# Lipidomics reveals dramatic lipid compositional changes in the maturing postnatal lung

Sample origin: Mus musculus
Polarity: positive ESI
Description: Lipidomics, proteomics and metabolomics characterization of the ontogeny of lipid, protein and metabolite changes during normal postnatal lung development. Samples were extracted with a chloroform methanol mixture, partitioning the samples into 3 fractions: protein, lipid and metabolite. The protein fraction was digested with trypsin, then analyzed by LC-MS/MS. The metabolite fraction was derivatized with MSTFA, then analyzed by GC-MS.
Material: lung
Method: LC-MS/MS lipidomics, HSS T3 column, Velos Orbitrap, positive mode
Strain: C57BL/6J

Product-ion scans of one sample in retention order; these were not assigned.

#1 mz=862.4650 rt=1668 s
intense, 25-100% | 210.1394,677.6138,844.5684,845.3588
moderate, 5-25% | 422.2905,473.4802,496.3940,603.0608,649.5249,721.4535,734.0140,738.5696,742.3337,777.3970,781.0327,802.4888,803.5244,804.6576,817.8712,821.7736,828.2820,841.1294

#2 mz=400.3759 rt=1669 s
intense, 25-100% | 311.2437
moderate, 5-25% | 299.1767,300.0646,312.2663,341.2434,382.2982
faint, 0-5% | 199.0895,340.1934,342.2866,354.3199,383.3300

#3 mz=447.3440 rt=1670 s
intense, 25-100% | 141.0519,289.1336,307.0746,429.2084,430.3749,431.1592,447.3465
moderate, 5-25% | 149.1132,216.1613,230.1493,253.2521,265.2263,272.2239,294.2665,359.2577,373.2707,387.1942,389.2422,391.2725,401.2846,402.6620,432.0781

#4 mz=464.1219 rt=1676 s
intense, 25-100% | 92.0690,113.9236,124.9515,128.9537,171.1374,190.8856,246.7312,253.1965,292.2999,322.3979,351.0519,389.9045,402.8661,406.1797,420.8106,445.3684,446.3687

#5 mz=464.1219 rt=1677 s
intense, 25-100% | 419.2689,446.3550,447.1568
moderate, 5-25% | 171.1256,379.2061,401.2727,404.4583,419.9386
faint, 0-5% | 177.0478,307.2393,310.2432,373.0069,376.2849,381.9913,386.3643,388.2140,399.3744,406.1772,417.3289,421.3268,431.3399,444.3459

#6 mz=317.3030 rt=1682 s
intense, 25-100% | 93.0383,299.1810
moderate, 5-25% | 75.0763,121.0555,175.1161,204.9894,219.2587,225.1357,257.0794,258.0547,267.2001,275.1336,285.1967,300.0500
faint, 0-5% | 97.1244,149.0614,169.0093,193.2132,215.1502,233.0655,243.1722,272.9661

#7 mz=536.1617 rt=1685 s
intense, 25-100% | 149.0442,281.0498,299.0603,344.9747
moderate, 5-25% | 104.1066,167.0546,184.0727,221.0831,223.0627,225.0413,239.0939,341.0159,359.0266,415.0349
faint, 0-5% | 326.9643,355.0685

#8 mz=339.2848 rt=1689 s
intense, 25-100% | 279.0758,303.2895,321.1465
moderate, 5-25% | 111.1230,137.1076,193.1877,209.1363,247.1665,251.2131,254.1454,255.1310,261.2095,265.2361,267.1924,281.2229,283.2589,293.1871,294.9063,297.0964,310.6894,322.3006,322.9788

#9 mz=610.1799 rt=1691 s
intense, 25-100% | 285.0080,355.0676
moderate, 5-25% | 149.0438,221.0826,239.0932,281.0493,299.0594,344.9739,400.9818,415.0339,418.9919
faint, 0-5% | 104.1065,167.0542,225.0421,373.0779

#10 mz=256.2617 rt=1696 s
intense, 25-100% | 156.1425,196.1620,198.1919,238.2301,239.2310
moderate, 5-25% | 128.0165,129.0526,132.0268,157.1100,167.1246,180.1765,182.1894,194.1823,195.0120,197.0909,199.1844,205.2135,213.2363,221.1207,226.1243,228.1245,233.0421

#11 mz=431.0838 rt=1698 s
intense, 25-100% | 98.9838,343.0139,361.0242
moderate, 5-25% | 149.0440,151.0406,167.0546,208.9520,210.9487,311.2924,341.0146,359.0264,360.0272,431.0841
faint, 0-5% | 150.0431,169.0508,225.0409,227.0378,312.2972,326.9821,342.0165,344.9954,373.2245

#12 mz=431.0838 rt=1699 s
intense, 25-100% | 342.9765
moderate, 5-25% | 311.2773,318.8719,320.8583,340.9392,341.9982,344.0375,413.4874
faint, 0-5% | 208.9180,237.0665,312.1873,361.0580,373.1661,412.7002,415.0433

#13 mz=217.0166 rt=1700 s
intense, 25-100% | 157.1038,157.9943,173.0744,199.1846
moderate, 5-25% | 128.9810,141.0476,155.0411,170.9926,176.1011,180.1111,189.1017
faint, 0-5% | 83.1177,100.0870,111.0794,125.0285,137.0247,147.1509

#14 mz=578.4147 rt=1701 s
intense, 25-100% | 183.9342,560.3419
moderate, 5-25% | 561.3120
faint, 0-5% | 334.2567,473.7942,497.2104,518.5091,519.2984,520.2590,533.4077,534.6516,569.8447

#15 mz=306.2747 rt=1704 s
intense, 25-100% | 178.1595,209.2224,218.9634,221.0083,243.1244,246.0837,247.0828,249.2316,250.2266,262.1520,264.0621,264.9620,288.2140,289.0828
moderate, 5-25% | 113.0331,170.0726,183.9722,191.0598,248.1266,260.1805,265.9666,298.2856

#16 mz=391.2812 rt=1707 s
intense, 25-100% | 113.0793,148.9320,261.0680,279.0829
moderate, 5-25% | 166.9456,373.2691
faint, 0-5% | 251.1194,331.3204,334.2612,374.1508

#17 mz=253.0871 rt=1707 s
intense, 25-100% | 138.1757,196.1220,235.1768,236.1951
moderate, 5-25% | 178.2039,193.1371,194.8360,211.0421
faint, 0-5% | 98.0951,99.1387,153.1472,154.1197,155.1790,169.0137,171.1664,180.1992,197.0176,207.1906,209.1281,210.2493,217.2390,221.2100

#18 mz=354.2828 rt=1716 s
intense, 25-100% | 103.0288,175.0237,337.1809
moderate, 5-25% | 266.9644,336.3220

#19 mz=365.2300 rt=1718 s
intense, 25-100% | 193.0335,211.0440,245.1008,261.0958,263.1116,279.1061,313.1631,315.1788
moderate, 5-25% | 195.0490,247.1165,297.1682,331.1736,365.2279
faint, 0-5% | 177.0388,209.0278,229.1057

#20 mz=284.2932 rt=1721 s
intense, 25-100% | 266.1440,267.1616,284.2911
moderate, 5-25% | 95.1187,102.1316,109.0904,115.9642,138.1752,172.1912,184.0918,192.9738,212.1681,214.1168,215.0962,219.2765,224.1494,225.0064,226.9489,228.0678,239.1950,242.2367,256.3060

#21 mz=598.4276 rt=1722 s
intense, 25-100% | 405.3904,545.3217,580.4016,581.3923
moderate, 5-25% | 123.1056,311.2222,336.2489,387.2574,394.4115,429.1972,478.3192,495.2893,500.4827,513.0333,517.3321,538.3545,539.4506,540.3532,542.1832,553.5067,563.5474,566.3036

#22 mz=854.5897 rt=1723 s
intense, 25-100% | 183.9695,669.5482,836.6022
moderate, 5-25% | 668.5994,811.1667,818.5955,825.2358
faint, 0-5% | 425.3519,437.1204,509.2205,651.6212,667.6362,713.6243,751.4167,752.3313,756.7004,764.4281,770.2048,793.5555,794.8444,823.2339,837.7045

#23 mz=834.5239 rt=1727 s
intense, 25-100% | 184.1157,355.0551,356.0432,357.0159,649.6013,731.3427,749.3452,798.5728,816.6581
moderate, 5-25% | 281.0179,401.2743,505.3508,578.4285,588.3243,678.6306,693.7444,775.4885,776.3656,790.5345,791.4570,802.4531,817.4828

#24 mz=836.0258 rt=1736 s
intense, 25-100% | 183.9703,695.4147,776.4573,777.4982,791.5405,792.3920,793.3865,818.5087
moderate, 5-25% | 203.9346,406.2717,459.2762,534.2933,558.6317,574.4078,601.5947,650.7106,733.2537,738.4319,748.5791,751.1128,762.3806,765.4712

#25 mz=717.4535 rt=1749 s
intense, 25-100% | 700.4172
moderate, 5-25% | 191.0687,532.2736,643.8120,644.4460,698.9240,699.7544
faint, 0-5% | 183.9728,574.3448,576.4599,587.6169,588.3484,659.3622,701.1686

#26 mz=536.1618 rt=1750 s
intense, 25-100% | 149.0439,281.0492,299.0598,415.0343,476.3187
moderate, 5-25% | 104.1064,124.9990,163.0146,167.0542,184.0721,221.0824,223.0619,239.0936,341.0162,344.9745,359.0260
faint, 0-5% | 181.0246,225.0415,326.9632,475.3132,477.3193,503.1040

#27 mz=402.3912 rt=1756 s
intense, 25-100% | 357.1435
moderate, 5-25% | 279.2464,283.3003,297.2482,339.2525,384.3900,385.2953
faint, 0-5% | 100.1342,212.1990,255.1835,293.2740,301.2565,328.2126,329.2006,342.0446,343.1114,344.2087,358.2728,359.1258,360.3118,366.2711

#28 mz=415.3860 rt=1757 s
intense, 25-100% | 326.9971,338.2630,397.2859
moderate, 5-25% | 131.0785,137.0975,165.1342,255.1060,259.2052,285.2590,287.7016,291.2646,295.1885,305.2610,355.1997,355.9545,364.7910,369.3744,370.3074,371.1116,373.3133,398.1884,399.3311

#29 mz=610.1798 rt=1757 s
intense, 25-100% | 221.0829,285.0081,299.0599,355.0678
moderate, 5-25% | 149.0439,167.0543,239.0934,281.0492,311.2926,344.9749,400.9819,415.0358,418.9917
faint, 0-5% | 104.1066,184.0725,225.0412,268.9765

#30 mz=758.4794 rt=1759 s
intense, 25-100% | 281.0642,341.0425,429.1503,503.1127,655.2462,714.6937,740.4661,741.5051
moderate, 5-25% | 184.0346,282.0967,298.9877,355.1192,482.3063,504.1804,573.4265,617.4998,660.5798,674.3606,698.3564,723.4154,727.2279,729.5676

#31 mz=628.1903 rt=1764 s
intense, 25-100% | 568.3500,610.1378,611.3259
moderate, 5-25% | 184.1355,247.1306,311.3794,329.4055,355.1766,371.2051,383.2253,465.2954,498.4906,509.4043,525.5328,543.1315,546.3905,565.4550,567.6807,569.2831,570.4036,593.1050,596.4508

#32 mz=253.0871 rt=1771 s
intense, 25-100% | 138.1045,196.1447,235.1858,236.1931
moderate, 5-25% | 178.2188,193.1569,194.1427,195.0671,197.2150,210.2235,211.0897,217.2521
faint, 0-5% | 123.1659,141.1665,155.1969,169.1090

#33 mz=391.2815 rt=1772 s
intense, 25-100% | 113.0449,148.9334,279.0826
moderate, 5-25% | 71.0838,166.9604,251.0981,261.0033,373.1904
faint, 0-5% | 275.3463,279.9927,331.0932,346.2863,374.2683

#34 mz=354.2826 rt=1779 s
intense, 25-100% | 103.0534,175.0620,337.1897
moderate, 5-25% | 336.1848

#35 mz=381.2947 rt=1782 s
intense, 25-100% | 321.2126,363.3371
moderate, 5-25% | 233.1230,240.2213,253.2926,293.3629,307.1930,323.2580,324.1034,335.2510,336.4087,337.3823,345.2287,346.2745,364.2954
faint, 0-5% | 131.0125,178.8706,269.0844,305.1932,319.7501,349.2413,351.0976

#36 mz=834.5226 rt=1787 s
intense, 25-100% | 355.0329,357.0624,649.5502,775.6268,816.3798
moderate, 5-25% | 184.0066,281.1937,356.1401,479.0532,644.3579,651.6267,692.8818,693.7526,747.5385,749.4004,774.8357,790.6372,791.7452,792.5266,798.5183,814.9667,826.0508

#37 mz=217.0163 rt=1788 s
intense, 25-100% | 157.1636,158.0273,173.2023,199.1624
moderate, 5-25% | 119.0397,155.0634,171.1498,176.1002,189.1112,200.0295
faint, 0-5% | 55.0819,108.1455,114.1149,125.0976,143.0935,147.0982,148.0396,183.1037

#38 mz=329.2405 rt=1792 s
intense, 25-100% | 250.8791,252.8850,311.1473
moderate, 5-25% | 137.1231,175.0843,177.1050,187.0833,220.1632,225.1022,255.1800,258.2093,269.1862,271.0497,284.2131,297.1176,312.1331
faint, 0-5% | 181.0133,195.0615,211.1802,254.2279,283.1009,320.3145

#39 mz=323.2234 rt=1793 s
intense, 25-100% | 305.2241
moderate, 5-25% | 153.1850,165.1846,179.0943,203.1312,211.0081,222.2791,225.1784,225.9788,262.2969,263.1793,265.0325,266.2450,269.0173,278.2150,279.1529,281.1339,287.2360,291.3258,306.2303
faint, 0-5% | 193.1645,223.1750

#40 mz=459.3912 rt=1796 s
intense, 25-100% | 174.9573,400.2816,401.2819,403.1988,441.2138,442.2595
moderate, 5-25% | 211.0358,255.0742,265.2653,323.1906,351.1674,383.2761,385.3892,396.2928,397.1405,399.2708,404.0150,416.3041,423.4081,429.1255,431.3773,443.1193

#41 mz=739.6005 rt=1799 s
intense, 25-100% | 455.1658,657.2714,703.5487,721.4055,722.5211,739.6075
moderate, 5-25% | 183.9524,429.3728,454.2732,456.1103,560.3815,568.3678,594.3104,597.7578,621.3296,663.0455,664.6378,665.5298,681.5076,695.6404,714.9335,725.3871

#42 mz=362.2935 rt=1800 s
intense, 25-100% | 313.2260,344.2212,345.2533
moderate, 5-25% | 162.0732,176.1672,178.0880,187.1738,188.1853,203.1523,223.1014,228.1816,231.2179,232.0380,243.0788,249.1454,270.1640,271.2728,285.2169,295.2308,298.9021,302.1795,316.9728

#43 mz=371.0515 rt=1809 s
intense, 25-100% | 194.9487,328.9151,353.0406
moderate, 5-25% | 129.0298,146.9907,241.1162,259.1212,294.9471,311.1714,354.9725
faint, 0-5% | 252.9854,268.2533,268.8835,286.9639,312.1619,325.2284,354.0539

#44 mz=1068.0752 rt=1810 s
intense, 25-100% | 576.0438,604.0696
moderate, 5-25% | 605.1431,1050.1177,1051.0663
faint, 0-5% | 576.9983,783.4355

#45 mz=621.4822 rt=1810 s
intense, 25-100% | 184.0722,185.0757
moderate, 5-25% | 186.0764
faint, 0-5% | 124.9992

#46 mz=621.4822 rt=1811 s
intense, 25-100% | 184.0115,184.9976
moderate, 5-25% | 185.9832,603.3270
faint, 0-5% | 561.3336,604.3289

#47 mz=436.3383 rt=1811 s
intense, 25-100% | 98.9837,100.1115,124.9992,184.0713
moderate, 5-25% | 93.0771,208.0739,208.0868,250.9614,282.2760,287.1302,287.7349,349.1977,354.7300,369.7868

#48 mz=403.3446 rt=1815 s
intense, 25-100% | 386.2395,387.2815
moderate, 5-25% | 138.0493,141.1100,176.9783,210.1112,227.0418,235.2009,267.1505,271.0742,274.1991,287.2648,289.1317,299.1763,307.2506,329.1251,330.1850,341.2401,344.2032,347.2478,359.0760,368.2762

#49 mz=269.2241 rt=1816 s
intense, 25-100% | 93.0996,159.1193,173.0687,175.1674,177.0965,189.0818,199.0865,213.0872,227.1263,251.1298
moderate, 5-25% | 95.0469,107.0724,109.0676,119.0675,121.1111,123.1069,145.0415,161.1446,163.0967,185.1076,187.0914,214.1214

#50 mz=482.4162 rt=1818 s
intense, 25-100% | 423.3309,464.3602,465.3183,482.4112
moderate, 5-25% | 157.0046,255.2181,269.1830,283.2058,297.1889,303.3520,311.2888,321.3890,325.2194,339.2649,341.3519,353.3153,367.2654,381.4133,422.4268,424.2628
faint, 0-5% | 419.3635,425.3804

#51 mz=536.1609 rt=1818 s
intense, 25-100% | 149.0439,281.0494,299.0599,415.0343
moderate, 5-25% | 167.0544,221.0829,223.0621,239.0929,341.0157,344.9742,359.0258
faint, 0-5% | 104.1064,184.0723,225.0414,326.9637,355.0686,395.3487,476.3177

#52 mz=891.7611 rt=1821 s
intense, 25-100% | 607.4255,873.4668
moderate, 5-25% | 355.1431,558.2830,585.2688,605.2903,611.1238,627.5213,748.8700,804.3871,805.6179,831.3398,832.5004,833.4563,853.3533,855.4409,871.6467,874.3500
faint, 0-5% | 455.2442,600.6637,625.0402,777.5291

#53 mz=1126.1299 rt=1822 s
intense, 25-100% | 476.5238,521.2448,584.1995,799.6681,819.6182,840.5524,841.4448,842.2789,844.4897,847.4296,870.9454,974.5928,984.0900,986.5396,1016.6504,1041.7295,1046.7006,1065.9944,1067.9465,1083.7053,1108.3906,1109.0605

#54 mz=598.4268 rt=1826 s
intense, 25-100% | 405.3117,545.2664,580.4483,581.3469
moderate, 5-25% | 429.2780,513.2069,538.2976,545.9858,563.2720
faint, 0-5% | 380.1400,447.3677,471.1412,498.2202,500.4442,517.3618,524.3253,527.2997,535.4785,552.7941,553.6231,568.2548,579.2464

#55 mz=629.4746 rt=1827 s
intense, 25-100% | 453.3433,569.0235,571.2549,611.3615,612.3652
moderate, 5-25% | 311.2541,345.0370,425.3298,440.4415,484.2169,547.2725,548.5109,553.3413,566.3800,570.4424,586.9761,593.4365,594.5132,597.6285,599.7164,613.3091,621.2043

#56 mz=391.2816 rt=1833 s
intense, 25-100% | 113.0938,148.9717,167.0078,261.0680,279.0861
moderate, 5-25% | 141.0878,233.1467,289.1154,373.3577
faint, 0-5% | 99.1299,247.1394,251.1808,275.2236,307.2699,331.1832,332.0951,333.1497,347.1226,348.2751,374.3128

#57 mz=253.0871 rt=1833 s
intense, 25-100% | 138.0350,196.1044,235.1306,236.1226
moderate, 5-25% | 178.1785,179.1339,181.1927,193.0797,194.9622,210.9578,217.1478
faint, 0-5% | 96.8673,98.1265,138.8316,156.1228,168.9699,180.1340,194.0126,197.1525,210.1999,221.0647,234.0869

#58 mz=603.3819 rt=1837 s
intense, 25-100% | 198.9832,427.2836,585.3491
moderate, 5-25% | 518.2818,529.3425,543.2209,586.4152
faint, 0-5% | 180.9077,184.0506,395.4679,421.2187,425.2025,431.2415,461.3492,503.4701,535.4431,559.3295,567.3656,569.3982,571.4261,581.1783,593.8918

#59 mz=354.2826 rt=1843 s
intense, 25-100% | 103.0442,175.0580,337.1806
moderate, 5-25% | 336.0702
faint, 0-5% | 294.1479,295.1217

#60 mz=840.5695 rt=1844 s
intense, 25-100% | 184.0219,822.5497
moderate, 5-25% | 506.3212,699.5229,781.5416
faint, 0-5% | 359.3890,455.2703,479.2898,480.3214,482.3199,496.5869,505.3375,584.3342,655.6854,756.2391,764.9524,796.4037,798.3286,804.6667,823.4812
